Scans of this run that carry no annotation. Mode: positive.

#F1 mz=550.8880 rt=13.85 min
	{197.147, 93}
	{272.084, 87}
	{298.224, 999}
	{300.147, 109}
	{301.146, 77}
	{313.085, 134}
	{317.202, 49}
	{329.022, 61}
	{342.928, 145}
	{392.923, 206}
	{393.194, 44}
	{394.271, 63}
	{471.274, 75}
	{477.012, 240}
	{478.012, 133}
	{486.365, 121}
	{496.084, 119}
	{505.334, 233}

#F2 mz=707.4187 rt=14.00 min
	{313.079, 770}
	{339.930, 231}
	{425.022, 206}
	{425.245, 232}
	{453.054, 446}
	{551.333, 206}
	{567.470, 648}
	{607.586, 360}
	{623.338, 285}
	{626.093, 201}
	{643.276, 238}
	{647.472, 495}
	{661.367, 679}
	{663.276, 999}
	{663.661, 244}
	{664.567, 235}
	{705.349, 880}
	{705.536, 355}

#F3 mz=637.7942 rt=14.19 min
	{228.834, 341}
	{311.084, 225}
	{338.397, 231}
	{383.023, 338}
	{395.961, 233}
	{431.023, 355}
	{437.147, 249}
	{457.405, 282}
	{468.960, 191}
	{514.178, 210}
	{519.428, 294}
	{554.210, 999}
	{555.061, 455}
	{556.179, 280}
	{557.291, 653}
	{567.211, 297}
	{575.255, 290}
	{619.397, 336}

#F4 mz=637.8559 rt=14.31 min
	{226.928, 999}
	{227.986, 63}
	{266.958, 90}
	{300.021, 103}
	{315.828, 57}
	{382.209, 74}
	{409.272, 392}
	{443.051, 98}
	{513.116, 416}
	{554.739, 98}
	{620.167, 31}
	{622.647, 646}

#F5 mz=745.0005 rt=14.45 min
	{355.084, 42}
	{360.959, 35}
	{463.069, 253}
	{464.073, 44}
	{487.169, 69}
	{587.335, 52}
	{604.493, 40}
	{607.186, 140}
	{608.313, 158}
	{609.288, 44}
	{613.430, 48}
	{662.869, 46}
	{663.081, 149}
	{663.401, 779}
	{663.871, 38}
	{664.368, 999}
	{665.313, 239}
	{665.471, 61}

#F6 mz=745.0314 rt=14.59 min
	{463.122, 293}
	{464.132, 34}
	{489.180, 53}
	{607.175, 192}
	{608.235, 55}
	{608.514, 44}
	{609.226, 50}
	{661.156, 51}
	{663.338, 999}
	{663.875, 39}
	{664.364, 819}
	{665.225, 104}
	{666.424, 49}
	{666.755, 39}
	{675.353, 601}
	{676.348, 176}
	{677.199, 41}
	{742.537, 46}

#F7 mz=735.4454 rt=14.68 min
	{518.163, 20}
	{518.930, 26}
	{533.103, 32}
	{534.148, 24}
	{592.366, 21}
	{615.338, 25}
	{638.335, 32}
	{652.846, 36}
	{653.366, 246}
	{653.753, 29}
	{654.346, 999}
	{655.360, 255}
	{716.522, 22}

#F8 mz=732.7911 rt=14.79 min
	{385.101, 34}
	{533.135, 46}
	{534.128, 36}
	{615.373, 35}
	{652.952, 143}
	{653.339, 999}
	{654.359, 398}
	{655.308, 77}
	{716.534, 52}

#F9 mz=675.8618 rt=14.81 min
	{229.021, 559}
	{242.145, 217}
	{262.897, 518}
	{284.799, 84}
	{297.022, 301}
	{338.958, 264}
	{367.147, 950}
	{418.914, 521}
	{423.053, 576}
	{459.303, 858}
	{503.159, 301}
	{503.990, 301}
	{521.178, 369}
	{541.302, 223}
	{544.116, 503}
	{597.178, 999}
	{658.115, 518}
	{659.395, 183}

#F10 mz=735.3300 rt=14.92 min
	{252.053, 97}
	{297.085, 214}
	{477.240, 165}
	{480.022, 96}
	{532.928, 122}
	{553.835, 291}
	{595.334, 185}
	{636.366, 170}
	{652.491, 110}
	{653.308, 237}
	{654.238, 999}
	{654.375, 208}
	{655.329, 862}
	{674.397, 84}
	{704.366, 155}
	{715.584, 85}
	{716.522, 101}
	{733.487, 202}

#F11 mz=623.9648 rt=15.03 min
	{367.080, 708}
	{370.989, 78}
	{380.991, 999}
	{451.209, 785}
	{488.116, 774}
	{541.241, 431}
	{587.271, 810}
	{605.301, 231}
	{605.620, 571}

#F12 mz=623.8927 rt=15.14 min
	{341.053, 782}
	{356.118, 70}
	{367.177, 803}
	{369.182, 999}
	{380.969, 166}
	{381.244, 395}
	{390.867, 847}
	{395.288, 763}
	{396.113, 55}
	{441.053, 477}
	{465.178, 737}
	{541.179, 219}

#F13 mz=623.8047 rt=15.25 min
	{367.100, 602}
	{368.127, 955}
	{381.142, 42}
	{381.366, 999}
	{395.170, 662}
	{399.021, 275}
	{424.142, 134}
	{532.334, 594}
	{542.398, 343}
	{607.583, 288}

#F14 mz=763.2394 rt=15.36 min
	{413.095, 278}
	{414.116, 41}
	{529.236, 870}
	{530.214, 477}
	{531.280, 69}
	{543.279, 54}
	{546.728, 104}
	{547.210, 552}
	{548.214, 287}
	{548.990, 70}
	{561.119, 60}
	{680.781, 68}
	{680.973, 103}
	{681.335, 999}
	{681.852, 62}
	{682.276, 697}
	{683.311, 195}
	{684.314, 39}

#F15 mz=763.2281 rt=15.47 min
	{283.209, 208}
	{413.169, 338}
	{475.069, 221}
	{490.272, 275}
	{495.366, 204}
	{505.116, 208}
	{508.179, 173}
	{530.259, 999}
	{589.209, 168}
	{621.443, 525}
	{622.460, 184}
	{665.430, 262}
	{680.588, 251}
	{681.901, 462}
	{682.316, 565}
	{683.286, 586}
	{684.252, 193}
	{719.315, 558}

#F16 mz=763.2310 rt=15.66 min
	{561.206, 49}
	{664.456, 22}
	{681.390, 999}
	{682.315, 511}
	{683.353, 128}

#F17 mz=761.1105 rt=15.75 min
	{560.858, 22}
	{561.323, 63}
	{663.356, 32}
	{681.350, 999}
	{682.327, 413}
	{683.373, 104}

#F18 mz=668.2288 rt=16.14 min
	{486.178, 55}
	{586.300, 511}
	{587.330, 999}
	{588.345, 229}
	{588.870, 35}

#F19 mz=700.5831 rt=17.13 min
	{282.176, 29}
	{300.132, 20}
	{301.204, 20}
	{472.345, 25}
	{616.117, 21}
	{664.248, 34}
	{664.596, 143}
	{665.578, 68}
	{666.552, 33}
	{680.581, 64}
	{681.581, 123}
	{682.583, 999}
	{683.625, 372}
	{684.614, 48}

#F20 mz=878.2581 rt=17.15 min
	{488.147, 118}
	{493.147, 71}
	{522.085, 57}
	{552.365, 82}
	{575.380, 57}
	{595.255, 322}
	{597.390, 999}
	{598.338, 260}
	{599.485, 163}
	{620.423, 101}
	{621.376, 932}
	{622.365, 197}
	{623.383, 371}
	{624.438, 62}
	{788.440, 142}
	{831.429, 131}
	{836.462, 57}
	{859.803, 70}

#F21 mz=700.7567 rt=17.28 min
	{646.544, 54}
	{647.545, 32}
	{664.612, 163}
	{665.517, 60}
	{666.555, 21}
	{681.608, 79}
	{682.608, 999}
	{683.559, 473}
	{684.543, 102}

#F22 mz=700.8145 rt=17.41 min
	{282.270, 26}
	{283.239, 22}
	{407.240, 20}
	{419.147, 23}
	{634.589, 24}
	{664.552, 121}
	{665.574, 42}
	{681.641, 86}
	{682.591, 999}
	{683.598, 512}
	{684.542, 52}
	{684.896, 21}

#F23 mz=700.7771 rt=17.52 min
	{282.178, 39}
	{283.272, 64}
	{330.209, 42}
	{365.040, 42}
	{643.115, 20}
	{647.458, 35}
	{647.799, 70}
	{663.443, 52}
	{664.619, 169}
	{665.244, 50}
	{665.607, 178}
	{681.491, 57}
	{681.995, 23}
	{682.617, 999}
	{683.548, 378}
	{683.757, 40}
	{684.648, 110}

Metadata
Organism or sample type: Fungi
MS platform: amaZon X
Preparation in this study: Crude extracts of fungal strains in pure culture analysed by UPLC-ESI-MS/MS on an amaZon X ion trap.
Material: crude extract of pure fungal culture
Method: UPLC-ESI-MS/MS, amaZon X
Setting: root endosphere isolate
Study: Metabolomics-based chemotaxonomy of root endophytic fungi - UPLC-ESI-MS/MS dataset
